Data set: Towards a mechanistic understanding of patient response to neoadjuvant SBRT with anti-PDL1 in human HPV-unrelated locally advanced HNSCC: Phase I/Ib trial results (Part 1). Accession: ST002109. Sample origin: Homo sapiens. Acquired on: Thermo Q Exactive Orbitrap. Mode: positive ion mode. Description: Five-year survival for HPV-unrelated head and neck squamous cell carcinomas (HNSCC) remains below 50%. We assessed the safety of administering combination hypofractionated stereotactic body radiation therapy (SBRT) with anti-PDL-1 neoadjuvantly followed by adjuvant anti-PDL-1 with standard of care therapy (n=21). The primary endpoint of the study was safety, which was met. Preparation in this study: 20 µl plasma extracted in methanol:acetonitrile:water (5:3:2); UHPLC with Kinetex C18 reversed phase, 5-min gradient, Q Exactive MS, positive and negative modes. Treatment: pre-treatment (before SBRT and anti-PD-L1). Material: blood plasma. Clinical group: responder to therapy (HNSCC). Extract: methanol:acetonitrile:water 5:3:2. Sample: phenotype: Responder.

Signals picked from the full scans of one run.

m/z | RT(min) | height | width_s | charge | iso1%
159.102 | 0.51 | 1.9e4 | 3 | - | -
110.522 | 0.53 | 4.9e4 | 7 | - | -
107.031 | 0.55 | 2.0e5 | 3 | - | -
88.521 | 0.55 | 1.3e5 | 1 | - | -
142.034 | 0.55 | 1.1e5 | 3 | - | -
111.520 | 0.55 | 9.5e4 | 2 | - | -
156.984 | 0.55 | 3.7e5 | 3 | - | -
147.999 | 0.55 | 3.5e5 | 2 | - | -
165.067 | 0.55 | 3.4e5 | 1 | - | -
71.530 | 0.55 | 3.1e5 | 3 | - | -
170.012 | 0.55 | 2.7e5 | 3 | - | -
177.007 | 0.55 | 2.5e5 | 2 | - | -
260.977 | 0.55 | 2.1e5 | 3 | - | -
163.003 | 0.55 | 2.0e5 | 2 | - | -
144.992 | 0.55 | 1.9e5 | 2 | - | -
172.045 | 0.55 | 1.8e5 | 2 | - | -
136.008 | 0.55 | 1.8e5 | 3 | - | -
288.051 | 0.55 | 1.6e5 | 3 | - | -
99.045 | 0.55 | 1.3e5 | 3 | - | -
80.017 | 0.55 | 1.2e5 | 3 | - | -
145.497 | 0.55 | 1.2e5 | 2 | - | -
198.011 | 0.55 | 1.2e5 | 2 | - | -
325.061 | 0.55 | 9.8e4 | 1 | - | -
193.481 | 0.55 | 9.4e4 | 2 | - | -
184.003 | 0.55 | 8.8e4 | 2 | - | -
84.038 | 0.56 | 3.6e5 | 2 | - | -
72.029 | 0.56 | 3.3e5 | 3 | - | -
118.548 | 0.56 | 2.3e5 | 1 | - | -
188.023 | 0.56 | 2.2e5 | 3 | - | -
138.511 | 0.56 | 2.1e5 | 2 | - | -
101.053 | 0.56 | 2.1e5 | 3 | - | -
193.002 | 0.56 | 2.0e5 | 3 | - | -
133.968 | 0.56 | 1.9e5 | 2 | - | -
177.024 | 0.56 | 1.9e5 | 2 | - | -
161.014 | 0.56 | 1.7e5 | 2 | - | -
107.040 | 0.56 | 1.7e5 | 2 | - | -
66.020 | 0.56 | 1.6e5 | 2 | - | -
136.001 | 0.56 | 1.5e5 | 2 | - | -
155.013 | 0.56 | 1.4e5 | 2 | - | -
95.543 | 0.56 | 1.3e5 | 1 | - | -
229.938 | 0.56 | 1.3e5 | 2 | - | -
174.995 | 0.56 | 1.1e5 | 2 | - | -
103.521 | 0.56 | 1.1e5 | 2 | - | -
92.041 | 0.56 | 1.0e5 | 1 | - | -
283.993 | 0.56 | 3.3e5 | 2 | - | -
96.535 | 0.56 | 3.1e5 | 2 | - | -
211.039 | 0.56 | 2.8e5 | 3 | - | -
286.026 | 0.56 | 2.7e5 | 2 | - | -
177.051 | 0.56 | 2.4e5 | 2 | - | -
170.041 | 0.56 | 2.4e5 | 2 | - | -
270.964 | 0.56 | 2.2e5 | 2 | - | -
65.012 | 0.56 | 2.0e5 | 2 | - | -
184.030 | 0.56 | 2.0e5 | 2 | - | -
325.019 | 0.56 | 2.0e5 | 2 | - | -
225.986 | 0.56 | 1.8e5 | 2 | - | -
254.987 | 0.56 | 1.6e5 | 2 | - | -
89.546 | 0.56 | 1.5e5 | 3 | - | -
280.063 | 0.56 | 1.3e5 | 2 | - | -
115.558 | 0.56 | 1.1e5 | 2 | - | -
124.974 | 0.56 | 9.4e4 | 2 | - | -
149.016 | 0.57 | 3.4e5 | 2 | - | -
157.005 | 0.57 | 3.2e5 | 2 | - | -
302.003 | 0.57 | 3.1e5 | 2 | - | -
186.018 | 0.57 | 3.1e5 | 3 | - | -
218.984 | 0.57 | 2.8e5 | 2 | - | -
80.989 | 0.57 | 2.7e5 | 3 | - | -
165.051 | 0.57 | 2.5e5 | 2 | - | -
276.954 | 0.57 | 2.4e5 | 3 | - | -
140.011 | 0.57 | 2.3e5 | 2 | - | -
197.041 | 0.57 | 2.3e5 | 1 | - | -
353.947 | 0.57 | 2.2e5 | 2 | - | -
291.976 | 0.57 | 2.1e5 | 1 | - | -
328.898 | 0.57 | 2.0e5 | 2 | - | -
238.000 | 0.57 | 2.0e5 | 2 | - | -
245.915 | 0.57 | 1.9e5 | 2 | - | -
130.965 | 0.57 | 1.9e5 | 3 | - | -
286.942 | 0.57 | 1.7e5 | 2 | - | -
258.944 | 0.57 | 1.6e5 | 3 | - | -
225.503 | 0.57 | 1.6e5 | 2 | - | -
263.926 | 0.57 | 1.6e5 | 2 | - | -
158.012 | 0.57 | 1.6e5 | 2 | - | -
269.968 | 0.57 | 1.6e5 | 2 | - | -
181.028 | 0.57 | 1.5e5 | 2 | - | -
182.902 | 0.57 | 1.5e5 | 2 | - | -
127.003 | 0.57 | 1.5e5 | 2 | - | -
106.992 | 0.57 | 1.5e5 | 4 | - | -
105.111 | 0.57 | 1.4e5 | 3 | - | -
134.012 | 0.57 | 1.4e5 | 3 | - | -
71.532 | 0.57 | 1.4e5 | 2 | - | -
74.976 | 0.57 | 1.2e5 | 3 | - | -
175.003 | 0.57 | 1.1e5 | 2 | - | -
140.002 | 0.57 | 9.7e4 | 2 | - | -
213.018 | 0.57 | 3.5e5 | 3 | - | -
111.537 | 0.57 | 3.4e5 | 3 | - | -
115.087 | 0.57 | 3.2e5 | 2 | - | -
212.978 | 0.57 | 3.1e5 | 2 | - | -
259.937 | 0.57 | 2.8e5 | 1 | - | -
106.029 | 0.57 | 2.7e5 | 3 | - | -
362.886 | 0.57 | 2.7e5 | 2 | - | -
346.908 | 0.57 | 2.7e5 | 2 | - | -
